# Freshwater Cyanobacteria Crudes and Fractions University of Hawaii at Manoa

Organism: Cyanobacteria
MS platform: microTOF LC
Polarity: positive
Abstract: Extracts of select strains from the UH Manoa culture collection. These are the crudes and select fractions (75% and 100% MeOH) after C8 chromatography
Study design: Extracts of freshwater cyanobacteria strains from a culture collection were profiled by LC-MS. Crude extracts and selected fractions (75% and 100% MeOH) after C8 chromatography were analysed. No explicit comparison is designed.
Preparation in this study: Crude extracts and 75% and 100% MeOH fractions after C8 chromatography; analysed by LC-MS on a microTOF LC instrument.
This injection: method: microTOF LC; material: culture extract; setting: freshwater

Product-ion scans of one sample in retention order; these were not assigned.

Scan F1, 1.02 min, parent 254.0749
(157.0756 6%) (164.0710 5%) (170.9604 12%) (179.9017 18%) (180.9026 14%) (195.0609 4%) (198.9052 29%) (199.8985 7%) (208.9029 13%) (209.0965 5%) (212.8983 4%) (216.7896 5%) (216.9176 52%) (218.8973 12%) (227.9879 11%) (233.9950 6%) (234.9260 100%) (235.9201 9%) (236.9297 7%) (237.9583 23%) (251.7966 14%) (252.1001 7%)

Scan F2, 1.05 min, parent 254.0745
(165.9546 7%) (169.8951 13%) (176.8790 28%) (178.8856 17%) (180.9035 21%) (181.9038 9%) (188.9131 13%) (194.9362 17%) (198.9068 75%) (200.9002 7%) (208.9029 24%) (210.9072 15%) (215.0473 7%) (216.9126 56%) (217.9051 13%) (218.9050 12%) (234.9243 100%) (235.1569 9%) (235.9271 18%) (236.9175 37%) (237.0573 12%) (248.7910 13%)

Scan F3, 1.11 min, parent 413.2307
(185.9631 21%) (198.9082 23%) (217.8422 27%) (254.0473 23%) (281.8696 23%) (302.1200 30%) (309.7893 26%) (310.8930 26%) (314.8365 21%) (315.3117 24%) (324.0196 28%) (331.1734 37%) (334.0219 21%) (339.2619 21%) (348.8398 39%) (354.8484 26%) (370.8394 50%) (373.8112 27%) (387.8562 21%) (398.8432 23%) (402.2498 23%) (413.2293 100%)

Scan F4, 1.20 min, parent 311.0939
(167.8901 27%) (181.0579 22%) (199.8805 23%) (206.8532 37%) (207.8722 33%) (213.8616 21%) (228.9231 37%) (230.8945 22%) (234.0535 21%) (238.8963 20%) (248.0977 20%) (251.9209 22%) (252.9004 25%) (258.8799 68%) (264.9011 21%) (267.8769 24%) (276.8764 100%) (279.8930 26%) (286.8657 31%) (290.8774 22%) (294.8901 72%) (296.8882 28%)

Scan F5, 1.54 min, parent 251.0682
(173.9155 21%) (177.8979 17%) (178.9026 23%) (180.8988 24%) (185.9196 18%) (191.9305 20%) (192.8856 21%) (198.9093 100%) (201.0087 31%) (202.9657 14%) (208.0469 22%) (208.9069 38%) (209.9200 21%) (216.9210 33%) (217.9269 24%) (221.8974 31%) (227.9109 37%) (229.8591 15%) (234.9270 89%) (235.9630 35%) (236.9689 25%) (237.9710 48%)

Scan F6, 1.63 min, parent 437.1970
(207.8998 9%) (245.8335 10%) (256.9106 10%) (288.8132 10%) (297.8665 10%) (311.8573 10%) (313.1706 19%) (320.2666 11%) (331.2662 10%) (340.0844 10%) (342.8113 17%) (346.7948 10%) (350.8429 16%) (354.7585 11%) (358.1285 11%) (360.8438 13%) (362.8004 10%) (368.8532 10%) (378.8335 12%) (388.1073 10%) (398.8050 10%) (437.1958 100%)

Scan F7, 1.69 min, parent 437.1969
(173.9659 31%) (255.8694 25%) (263.3159 25%) (293.8180 26%) (296.1636 28%) (308.8698 29%) (313.7966 34%) (329.8174 25%) (331.1809 39%) (342.8173 26%) (347.7095 28%) (349.7810 41%) (352.2893 28%) (360.8326 34%) (378.8463 47%) (379.8288 36%) (396.8178 26%) (397.8044 25%) (397.9906 26%) (414.7086 25%) (435.1813 40%) (437.1953 100%)

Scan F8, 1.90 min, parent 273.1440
(169.0486 8%) (196.0236 8%) (198.9073 100%) (199.9075 8%) (208.9031 26%) (212.9024 8%) (213.0792 6%) (216.9192 60%) (225.8751 8%) (228.9225 11%) (229.9074 8%) (234.9282 98%) (235.8853 10%) (236.9198 8%) (243.0825 8%) (246.0134 6%) (250.9374 8%) (251.0081 7%) (251.8876 6%) (252.9338 28%) (257.0843 8%) (260.8802 10%)

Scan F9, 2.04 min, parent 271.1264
(157.0276 20%) (160.8937 88%) (165.0688 100%) (168.9160 76%) (170.0613 39%) (177.8893 39%) (180.0128 32%) (205.0782 39%) (216.7802 44%) (227.8916 39%) (238.0890 39%) (238.8963 71%) (251.0990 29%) (253.1133 56%) (254.8506 90%) (260.0263 17%) (260.8905 61%) (261.2510 34%) (265.9812 27%) (266.9386 34%)

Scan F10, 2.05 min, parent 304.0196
(165.0718 100%) (184.0294 32%) (224.8702 33%) (227.8531 25%) (230.9138 17%) (233.8682 19%) (241.1283 39%) (242.8837 52%) (244.8976 26%) (245.8692 25%) (254.8506 26%) (255.0949 20%) (255.8694 23%) (257.0230 21%) (261.9109 25%) (263.8805 26%) (267.8769 23%) (269.9049 20%) (277.9977 18%) (281.8764 29%) (285.0143 18%) (286.9070 20%)

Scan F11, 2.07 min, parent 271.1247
(161.8898 64%) (165.0606 29%) (189.1234 36%) (193.0006 27%) (196.0950 35%) (201.0810 27%) (203.9204 31%) (206.0380 35%) (219.8982 35%) (223.8961 60%) (227.9205 64%) (232.9721 35%) (238.0827 100%) (246.8824 33%) (246.9077 51%) (253.1032 36%) (254.9219 47%) (260.9008 53%) (264.9737 38%) (265.8877 51%) (266.8970 44%) (269.1722 33%)

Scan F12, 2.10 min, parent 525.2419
(187.0949 11%) (254.8978 12%) (277.8383 15%) (277.9958 10%) (296.8112 12%) (303.9486 12%) (329.8637 10%) (332.8112 17%) (335.3513 10%) (350.1030 10%) (376.1319 10%) (384.7613 11%) (388.4088 10%) (393.2989 11%) (411.0040 12%) (416.7363 11%) (434.8359 11%) (452.8046 11%) (470.0999 10%) (474.7834 21%) (492.7939 10%) (525.2449 100%)

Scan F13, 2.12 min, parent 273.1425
(180.8895 7%) (198.9078 23%) (207.0641 6%) (208.0928 4%) (208.9045 7%) (209.0872 5%) (215.8707 4%) (216.9166 34%) (218.9161 4%) (222.0684 5%) (224.8702 7%) (225.9709 7%) (227.0839 4%) (234.9263 100%) (237.0769 4%) (239.9024 7%) (249.0888 10%) (252.9346 25%) (253.1140 10%) (257.9416 4%) (265.0463 5%) (270.0620 5%)

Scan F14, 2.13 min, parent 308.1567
(150.8974 11%) (163.0681 10%) (186.0761 11%) (192.0276 14%) (217.8892 16%) (224.0392 11%) (225.8751 10%) (235.1471 11%) (239.8530 10%) (245.8435 21%) (246.8641 11%) (247.1045 10%) (247.8969 15%) (260.8287 14%) (260.8965 15%) (261.0634 13%) (263.9266 15%) (281.9980 10%) (291.9875 11%) (299.8723 11%) (306.1421 14%) (308.1589 100%)

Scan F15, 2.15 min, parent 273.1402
(165.8806 11%) (168.9077 5%) (180.8949 12%) (190.0715 6%) (194.8868 5%) (198.9096 53%) (208.9066 11%) (209.0780 7%) (214.0108 4%) (216.9163 33%) (224.9849 5%) (234.9289 55%) (238.0791 7%) (241.0788 6%) (248.9117 5%) (252.9359 19%) (253.1032 5%) (254.1591 4%) (256.1244 7%) (269.9049 6%) (271.1107 5%) (273.1418 100%)

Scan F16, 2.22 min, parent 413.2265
(201.0719 25%) (219.0741 100%) (235.8710 31%) (254.8608 28%) (256.9412 40%) (257.8822 33%) (269.8839 27%) (273.9838 25%) (285.1111 24%) (285.9729 28%) (287.8410 25%) (292.8860 33%) (317.8639 25%) (331.3706 23%) (332.7414 23%) (333.1718 28%) (334.8248 27%) (339.2032 23%) (350.8310 28%) (350.9146 27%) (410.9005 23%) (413.2267 28%)

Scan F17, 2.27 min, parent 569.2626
(243.9977 13%) (290.0625 14%) (343.3132 16%) (343.7680 21%) (351.7876 14%) (362.1571 15%) (363.0919 17%) (365.3183 13%) (394.6908 23%) (406.7758 13%) (413.7873 14%) (426.4618 13%) (441.3072 14%) (449.4601 19%) (456.2296 17%) (457.0742 15%) (463.7495 17%) (464.3400 14%) (488.7820 19%) (528.7570 19%) (530.2385 22%) (569.2623 100%)

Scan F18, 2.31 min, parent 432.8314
(246.9442 42%) (263.8852 40%) (268.0021 38%) (290.8774 31%) (303.1156 42%) (311.2946 30%) (312.7923 32%) (312.9953 35%) (313.1645 34%) (332.3461 29%) (336.7888 48%) (341.8383 29%) (346.1493 29%) (361.1266 48%) (368.1017 32%) (368.8481 36%) (396.8008 39%) (403.1591 35%) (405.1725 38%) (414.8019 66%) (431.1562 100%) (432.8286 43%)

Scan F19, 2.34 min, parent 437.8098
(229.0576 25%) (236.8708 26%) (263.9059 24%) (272.1017 25%) (273.8256 38%) (280.2877 29%) (281.8053 38%) (284.8313 41%) (286.8144 27%) (288.8261 35%) (290.8774 24%) (303.7968 27%) (319.3090 26%) (331.2094 29%) (331.8582 31%) (332.8228 33%) (333.1136 32%) (344.2885 27%) (373.2197 25%) (426.0669 25%) (435.1931 100%) (436.1924 68%)

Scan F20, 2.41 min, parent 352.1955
(172.0875 12%) (202.8522 11%) (214.1360 16%) (224.8786 14%) (232.1474 41%) (239.9912 11%) (246.8440 11%) (251.9584 14%) (261.8903 14%) (263.0677 10%) (272.8549 14%) (273.8678 11%) (274.1569 12%) (275.3362 11%) (276.8819 16%) (277.1162 12%) (279.0723 10%) (291.8860 12%) (298.3618 15%) (299.2214 17%) (303.0623 11%) (352.1940 100%)

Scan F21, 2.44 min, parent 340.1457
(143.0457 60%) (157.0436 63%) (198.9114 77%) (201.8682 56%) (214.8416 68%) (233.0889 65%) (236.8413 61%) (256.9448 76%) (259.8752 100%) (262.1792 53%) (264.0820 58%) (264.8595 53%) (274.9486 60%) (278.1789 79%) (282.0301 55%) (287.9328 56%) (294.1155 65%) (295.8857 61%) (296.9006 63%) (299.8723 60%) (307.3718 61%) (337.1399 66%)

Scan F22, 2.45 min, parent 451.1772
(254.8303 27%) (266.8449 26%) (288.1463 28%) (303.1089 36%) (312.8445 27%) (332.8400 32%) (338.8510 31%) (346.1512 34%) (354.1943 26%) (360.9934 23%) (374.8362 75%) (375.1683 27%) (378.8012 42%) (388.1354 37%) (392.8531 51%) (407.1829 29%) (414.8293 39%) (415.1732 29%) (431.1613 24%) (432.8238 33%) (449.1639 37%) (451.1798 100%)

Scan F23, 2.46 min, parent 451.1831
(263.0723 27%) (282.3085 17%) (314.8250 39%) (321.9306 17%) (327.1216 18%) (333.1327 19%) (342.7582 18%) (345.3597 18%) (350.8410 26%) (352.0978 17%) (357.1399 20%) (368.8761 21%) (374.8454 22%) (387.1704 18%) (392.8458 24%) (405.1718 29%) (410.8475 20%) (414.8242 30%) (415.1683 21%) (432.8176 32%) (449.1641 36%) (451.1794 100%)

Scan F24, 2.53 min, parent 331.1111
(167.9066 10%) (207.0366 8%) (210.8701 7%) (224.8719 7%) (237.8497 14%) (245.0965 14%) (251.1899 7%) (254.8619 7%) (263.8709 13%) (264.8945 9%) (270.8903 8%) (272.1060 41%) (273.1033 21%) (275.1247 7%) (287.8842 7%) (288.1010 19%) (292.9359 7%) (296.1087 8%) (297.0027 7%) (299.0890 100%) (300.0988 21%) (301.1108 11%)

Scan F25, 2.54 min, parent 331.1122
(211.8804 9%) (224.8616 10%) (228.8735 9%) (245.0907 17%) (245.9534 8%) (248.8412 8%) (263.8738 15%) (269.0154 9%) (272.1041 96%) (273.1120 24%) (274.0894 8%) (283.9097 8%) (287.0965 8%) (288.0979 29%) (299.0894 100%) (300.0976 17%) (313.0179 8%) (314.1107 14%) (318.1935 8%) (324.9497 11%) (329.1494 11%) (331.1139 67%)

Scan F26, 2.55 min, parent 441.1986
(230.0428 14%) (260.8171 11%) (262.0968 19%) (276.1090 16%) (277.1217 14%) (288.1115 20%) (289.1064 23%) (290.1236 31%) (290.8774 17%) (291.1295 20%) (305.7997 11%) (308.8250 12%) (309.1275 12%) (312.0486 15%) (323.9392 11%) (332.7995 11%) (353.1393 14%) (360.0909 14%) (362.8108 18%) (375.8228 11%) (401.8918 12%) (441.1974 100%)

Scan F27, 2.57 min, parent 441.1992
(194.9362 9%) (243.0903 14%) (248.0775 11%) (249.0959 13%) (273.9627 10%) (275.8442 10%) (278.8381 9%) (309.1569 10%) (309.2845 9%) (319.1153 11%) (327.2983 9%) (329.8637 17%) (331.1617 9%) (344.2943 10%) (367.0750 9%) (388.2957 10%) (388.8438 9%) (406.1716 9%) (417.1007 10%) (420.1856 8%) (439.2011 27%) (441.1993 100%)

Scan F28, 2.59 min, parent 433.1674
(238.0988 16%) (239.0835 12%) (240.1196 18%) (265.8461 11%) (286.2533 12%) (327.1138 15%) (350.8429 15%) (361.7384 12%) (363.1283 14%) (364.0886 10%) (376.1689 11%) (385.2115 11%) (391.1525 12%) (396.7971 12%) (398.1447 15%) (400.1434 12%) (411.7280 11%) (414.8107 20%) (416.6972 10%) (424.8010 19%) (431.1557 17%) (433.1718 100%)

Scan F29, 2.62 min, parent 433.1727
(284.0464 5%) (285.3049 5%) (292.7941 6%) (294.9032 4%) (302.2415 5%) (318.1139 5%) (325.0646 5%) (329.8947 5%) (356.8432 5%) (360.7006 5%) (389.1378 5%) (396.1613 5%) (401.1701 6%) (402.7101 8%) (411.7218 8%) (414.8086 8%) (415.1561 10%) (416.1607 6%) (416.8143 5%) (417.1792 5%) (431.1548 12%) (433.1758 100%)

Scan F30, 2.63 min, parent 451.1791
(209.0227 16%) (266.1004 15%) (273.0842 18%) (288.1061 47%) (301.1432 15%) (316.0967 21%) (318.1312 14%) (330.9297 14%) (331.1135 30%) (332.1270 16%) (346.1449 100%) (347.1490 40%) (357.8269 13%) (358.1164 20%) (368.8519 28%) (374.8293 14%) (392.8396 22%) (397.7904 13%) (407.1871 15%) (423.1898 14%) (424.1872 14%) (449.1708 28%)

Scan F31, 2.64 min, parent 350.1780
(202.0895 13%) (228.8454 13%) (229.0962 10%) (230.1300 100%) (231.1464 18%) (239.0441 11%) (244.8325 12%) (245.8434 11%) (251.0133 10%) (265.0232 15%) (266.8240 10%) (269.8944 14%) (275.8230 10%) (291.0187 17%) (298.3508 11%) (306.8524 11%) (308.8759 12%) (314.8138 12%) (330.1184 12%) (332.7646 11%) (339.1092 12%) (350.1740 50%)

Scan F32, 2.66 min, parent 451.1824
(273.0826 18%) (274.0929 14%) (285.0896 10%) (288.1031 27%) (290.8774 8%) (316.1081 13%) (331.1238 21%) (332.1176 13%) (344.1368 8%) (346.1470 100%) (347.1505 25%) (352.8518 8%) (365.3914 8%) (376.1247 9%) (392.8513 14%) (398.8145 8%) (413.2271 8%) (414.8106 8%) (415.1631 8%) (449.1728 25%) (449.2064 13%) (451.1765 45%)

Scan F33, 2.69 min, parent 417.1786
(252.1102 8%) (287.0928 11%) (293.1189 8%) (300.7783 9%) (302.1261 26%) (305.1696 10%) (310.1259 12%) (314.1184 8%) (318.1523 18%) (339.1306 9%) (342.1154 8%) (344.1600 16%) (355.1548 9%) (355.8038 8%) (357.1368 9%) (358.0862 8%) (372.1566 19%) (372.8427 10%) (383.1456 8%) (402.1474 10%) (415.1622 57%) (417.1783 100%)

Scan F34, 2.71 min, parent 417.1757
(249.0778 12%) (250.0921 11%) (273.1008 12%) (302.1288 15%) (312.0996 11%) (314.1230 11%) (314.8816 16%) (316.1104 24%) (318.1556 19%) (327.1138 14%) (330.1436 11%) (342.1237 15%) (344.1687 16%) (357.1431 23%) (360.8359 13%) (372.1613 47%) (373.1647 28%) (382.1346 14%) (397.1558 14%) (401.1381 11%) (415.1635 53%) (417.1744 100%)

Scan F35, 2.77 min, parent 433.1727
(286.0891 11%) (315.1059 10%) (315.7889 12%) (317.1067 10%) (327.1276 12%) (341.1178 10%) (343.1418 11%) (346.1472 13%) (357.0825 18%) (358.1132 11%) (360.1580 13%) (387.1643 11%) (388.1517 19%) (397.1538 46%) (398.1589 12%) (400.1316 13%) (415.1662 52%) (416.1643 15%) (417.1783 11%) (418.1460 20%) (431.1538 11%) (433.1747 100%)

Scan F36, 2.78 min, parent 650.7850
(272.0877 19%) (312.8938 17%) (356.1532 17%) (375.1187 18%) (436.4459 19%) (448.2715 17%) (449.5142 17%) (479.1132 20%) (483.1824 16%) (487.0437 16%) (507.7867 18%) (513.1464 18%) (524.8063 19%) (532.0309 17%) (535.0201 17%) (566.1458 18%) (619.7919 100%) (620.2890 90%) (620.7906 46%) (628.7846 22%) (634.8221 18%) (642.2714 23%)

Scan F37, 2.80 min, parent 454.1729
(237.0699 22%) (238.0693 15%) (254.1387 12%) (258.0953 13%) (272.1103 11%) (274.1068 19%) (284.0630 15%) (288.1149 17%) (333.1279 12%) (346.1441 100%) (347.1432 23%) (362.1169 11%) (374.8573 11%) (392.8538 21%) (400.1606 12%) (403.1620 11%) (408.1767 12%) (409.1707 14%) (417.1740 11%) (432.6717 21%) (451.1806 22%) (452.1891 24%)

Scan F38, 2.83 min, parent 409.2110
(210.0693 38%) (242.9135 36%) (250.0942 46%) (252.1164 36%) (263.0883 59%) (275.8290 46%) (276.1220 40%) (285.0896 43%) (290.1104 65%) (304.1420 70%) (312.1111 36%) (313.2886 36%) (318.1142 42%) (322.1579 54%) (334.8328 45%) (349.3280 37%) (356.1732 50%) (370.8465 37%) (374.1753 100%) (375.1893 42%) (392.1970 57%) (406.1862 44%)

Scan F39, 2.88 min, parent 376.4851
(188.8780 60%) (240.0209 64%) (253.0423 60%) (254.0910 76%) (263.0108 62%) (265.0255 73%) (285.1003 64%) (287.0736 64%) (295.0511 80%) (298.1146 64%) (300.0466 60%) (308.0972 64%) (310.8172 64%) (314.0861 64%) (314.8816 60%) (319.8380 71%) (321.8086 60%) (329.7942 65%) (338.8392 100%) (339.8022 60%) (356.8445 76%) (374.1777 60%)

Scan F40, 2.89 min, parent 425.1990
(210.0700 68%) (236.0799 35%) (238.0819 27%) (254.8506 35%) (265.1190 30%) (280.1383 26%) (286.1346 28%) (289.1078 36%) (295.1672 57%) (303.1251 38%) (313.1081 37%) (321.0314 29%) (325.1106 33%) (331.1312 34%) (346.1506 58%) (356.3331 28%) (364.1588 48%) (365.1508 37%) (406.1629 48%) (422.1701 65%) (423.1987 45%) (425.2043 100%)

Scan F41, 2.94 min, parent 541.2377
(136.0500 7%) (267.0428 10%) (297.1031 8%) (322.1746 9%) (354.0383 8%) (387.6678 10%) (392.7794 8%) (403.9520 8%) (428.8042 11%) (433.1890 8%) (441.0795 7%) (446.8230 8%) (484.1888 8%) (492.1479 8%) (505.1182 8%) (523.7407 11%) (532.2402 24%) (532.7428 18%) (538.2605 21%) (538.7473 29%) (539.2804 10%) (541.2372 100%)

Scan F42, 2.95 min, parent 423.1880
(240.0943 26%) (256.0774 22%) (269.0885 24%) (288.0995 26%) (307.1319 30%) (311.0247 36%) (327.1253 30%) (330.1384 38%) (346.1469 100%) (347.1300 33%) (349.1731 23%) (357.1278 28%) (359.1267 25%) (360.1593 23%) (364.1537 27%) (390.1749 35%) (405.1906 31%) (406.1582 45%) (409.2094 29%) (420.2039 28%) (421.1917 100%) (423.1930 25%)

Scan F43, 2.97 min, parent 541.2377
(247.0694 11%) (257.0945 10%) (278.0964 13%) (306.8340 11%) (307.0574 10%) (307.8481 11%) (343.9986 10%) (366.8185 11%) (376.4657 11%) (377.1555 14%) (385.4493 11%) (392.7852 14%) (398.1304 10%) (438.0989 10%) (446.8156 11%) (455.0864 11%) (516.3411 10%) (532.2337 60%) (532.7306 23%) (533.2413 14%) (533.7380 11%) (541.2417 100%)

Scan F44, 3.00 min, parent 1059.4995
(157.0915 2%) (181.1209 2%) (277.0937 12%) (280.1276 3%) (296.1310 3%) (310.1490 3%) (348.1577 3%) (376.1523 2%) (377.1630 3%) (476.2151 2%) (606.3335 2%) (615.2792 2%) (649.3124 4%) (700.3210 2%) (727.5610 2%) (790.0465 3%) (819.4023 2%) (1031.4866 2%) (1041.4928 12%) (1042.4915 7%) (1043.4907 2%) (1059.5007 100%)

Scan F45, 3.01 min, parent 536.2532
(210.0747 38%) (251.0762 29%) (302.1508 31%) (314.1129 32%) (316.1369 34%) (317.1632 30%) (330.1428 64%) (331.1576 43%) (344.7913 42%) (346.1363 36%) (356.1613 40%) (366.8132 33%) (374.1734 100%) (375.1732 31%) (407.0843 31%) (465.3570 29%) (474.7555 33%) (477.0267 33%) (490.2567 29%) (514.1560 28%) (518.2352 36%) (532.2369 62%)

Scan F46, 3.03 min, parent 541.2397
(153.1217 7%) (206.0585 9%) (223.0884 6%) (228.8743 5%) (243.8981 4%) (277.0899 5%) (314.8250 5%) (333.8120 6%) (368.8513 5%) (403.8238 5%) (432.1933 5%) (434.1714 7%) (463.1887 5%) (490.2496 6%) (499.2609 5%) (524.2223 5%) (532.2383 25%) (532.7383 24%) (533.2410 9%) (537.2663 4%) (539.2499 8%) (541.2386 100%)

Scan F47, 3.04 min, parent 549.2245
(102.9630 51%) (216.0018 54%) (306.0938 47%) (311.1559 55%) (349.7094 73%) (351.8466 51%) (352.1133 49%) (385.3617 62%) (404.1525 47%) (412.1635 53%) (422.1021 65%) (437.0987 55%) (441.1950 53%) (466.4028 49%) (500.1939 49%) (504.2353 64%) (519.2322 55%) (528.1608 82%) (532.2250 54%) (534.2134 63%) (534.7202 100%) (539.2395 83%)

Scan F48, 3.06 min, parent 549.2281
(223.0962 19%) (263.1194 15%) (277.0863 16%) (365.7814 15%) (373.1134 15%) (378.2323 15%) (379.0887 19%) (411.6633 19%) (415.1241 19%) (418.1984 16%) (420.7280 14%) (441.1906 32%) (452.2214 15%) (453.1762 15%) (464.7980 16%) (525.2429 18%) (534.2354 23%) (539.2417 100%) (539.7447 73%) (540.2489 21%) (540.7360 17%) (541.2224 14%)

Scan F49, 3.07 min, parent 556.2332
(278.0469 21%) (283.1339 24%) (303.1230 21%) (309.1285 21%) (311.1306 22%) (312.1091 30%) (327.1173 23%) (329.1462 25%) (387.1680 58%) (415.1646 48%) (416.1667 26%) (433.1734 54%) (449.1770 22%) (467.1801 22%) (473.2010 22%) (490.7508 22%) (537.1947 64%) (546.2288 22%) (547.2290 28%) (547.7358 30%) (548.2279 30%) (556.2296 100%)

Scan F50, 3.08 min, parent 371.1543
(232.0758 23%) (238.0779 22%) (246.7579 39%) (247.0866 21%) (259.0844 22%) (272.0973 25%) (285.0999 27%) (286.0942 20%) (293.0931 36%) (298.1100 20%) (306.1052 100%) (309.0996 30%) (315.1280 24%) (319.1048 24%) (323.1850 51%) (327.1075 44%) (328.1099 25%) (340.1074 23%) (354.8551 22%) (365.1435 30%) (369.1815 31%) (371.1540 20%)

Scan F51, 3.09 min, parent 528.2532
(178.0735 23%) (206.0603 18%) (223.0986 48%) (233.1271 17%) (249.1051 19%) (272.1331 15%) (277.0932 100%) (317.6706 24%) (320.1742 15%) (362.8065 16%) (395.7061 19%) (402.7167 23%) (403.2243 15%) (411.7232 30%) (425.7178 15%) (426.2227 21%) (448.2226 17%) (499.2604 29%) (514.2564 81%) (514.7587 49%) (515.2592 18%) (519.2661 23%)

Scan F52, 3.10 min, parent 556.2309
(244.0733 13%) (277.0886 10%) (297.0964 13%) (306.1046 32%) (307.1000 15%) (370.1509 18%) (387.1594 10%) (431.6535 11%) (449.1631 14%) (449.6700 12%) (467.1721 14%) (523.7082 12%) (532.2267 19%) (532.7184 12%) (533.7380 10%) (537.1974 14%) (541.2244 31%) (541.7270 12%) (547.2341 37%) (547.7225 28%) (552.7263 10%) (556.2321 100%)

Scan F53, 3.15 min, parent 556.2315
(287.0404 11%) (305.1004 11%) (306.1017 28%) (319.1100 9%) (327.1115 17%) (336.1130 9%) (340.1078 11%) (361.1187 31%) (371.1609 10%) (417.6593 17%) (431.6613 9%) (440.6802 8%) (451.1658 10%) (475.6815 13%) (532.2224 18%) (532.7167 8%) (541.2243 34%) (541.7270 31%) (547.2251 24%) (547.7288 27%) (548.2306 12%) (556.2340 100%)

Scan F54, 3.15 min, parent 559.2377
(296.1035 10%) (305.1031 11%) (306.0988 37%) (361.1191 19%) (452.1778 10%) (475.6799 14%) (502.6984 14%) (540.2265 20%) (540.7321 12%) (541.2253 20%) (541.7268 26%) (542.2288 17%) (547.2312 17%) (547.7248 33%) (548.2287 10%) (549.2350 11%) (550.2411 17%) (550.7342 14%) (556.2302 60%) (556.7296 51%) (557.2336 29%) (559.2400 100%)

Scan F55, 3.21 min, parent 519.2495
(245.0527 38%) (246.7722 31%) (253.1051 31%) (301.1219 30%) (306.1152 59%) (324.1200 34%) (337.1136 32%) (345.1108 31%) (352.1336 39%) (359.7971 29%) (362.0723 27%) (365.1600 32%) (371.1614 100%) (374.1390 48%) (383.8120 27%) (403.1070 27%) (407.1393 32%) (414.1645 36%) (456.1719 41%) (499.7013 39%) (506.2104 28%) (509.1551 32%)

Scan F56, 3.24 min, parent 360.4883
(220.0729 19%) (223.9056 20%) (243.0029 19%) (248.0875 19%) (249.0062 24%) (256.9451 25%) (260.8857 19%) (263.9059 27%) (271.8459 27%) (277.8276 23%) (294.0573 22%) (294.8892 23%) (299.8738 27%) (308.8398 20%) (311.0323 22%) (313.1006 78%) (326.0999 25%) (328.1176 56%) (329.8521 28%) (338.1355 19%) (343.1443 100%) (344.1451 30%)

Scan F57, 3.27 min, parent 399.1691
(236.0803 3%) (246.1110 4%) (247.1076 4%) (250.0907 4%) (263.0987 3%) (276.1137 3%) (294.1181 5%) (299.1006 6%) (301.1401 3%) (313.1147 4%) (323.1250 3%) (327.1514 3%) (341.1457 3%) (343.1866 3%) (350.1540 3%) (367.1412 5%) (368.1638 3%) (371.1768 11%) (372.1735 3%) (383.1790 4%) (384.1460 3%) (399.1702 100%)

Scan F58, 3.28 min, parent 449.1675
(260.1122 10%) (276.0829 13%) (285.1114 11%) (286.0991 10%) (288.1170 12%) (329.1191 12%) (330.1162 8%) (331.1301 8%) (334.1110 9%) (342.1209 10%) (344.1283 8%) (346.1304 8%) (347.1399 10%) (359.1807 9%) (361.1408 8%) (391.1427 13%) (403.1593 8%) (406.1642 13%) (414.1505 8%) (417.1704 8%) (447.1833 9%) (449.1679 100%)

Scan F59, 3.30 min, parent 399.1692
(233.0934 3%) (234.1032 2%) (246.1011 3%) (247.1115 3%) (259.0784 2%) (274.0982 2%) (301.1405 2%) (302.1468 2%) (324.1216 2%) (328.1638 2%) (337.1328 2%) (339.1532 2%) (341.1317 2%) (353.1456 2%) (355.1472 6%) (367.1531 3%) (369.1544 2%) (371.1762 6%) (383.1696 3%) (384.1452 2%) (388.1413 3%) (399.1692 100%)

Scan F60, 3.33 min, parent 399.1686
(222.1035 3%) (233.0925 3%) (234.1022 3%) (246.1034 5%) (247.1084 2%) (250.1010 3%) (262.0914 2%) (264.1094 3%) (280.1052 3%) (301.1465 4%) (325.1348 2%) (327.1502 3%) (337.1301 2%) (341.1347 2%) (353.1404 3%) (355.1484 6%) (367.1475 8%) (371.1801 7%) (372.1766 2%) (383.1713 7%) (384.1507 2%) (399.1700 100%)
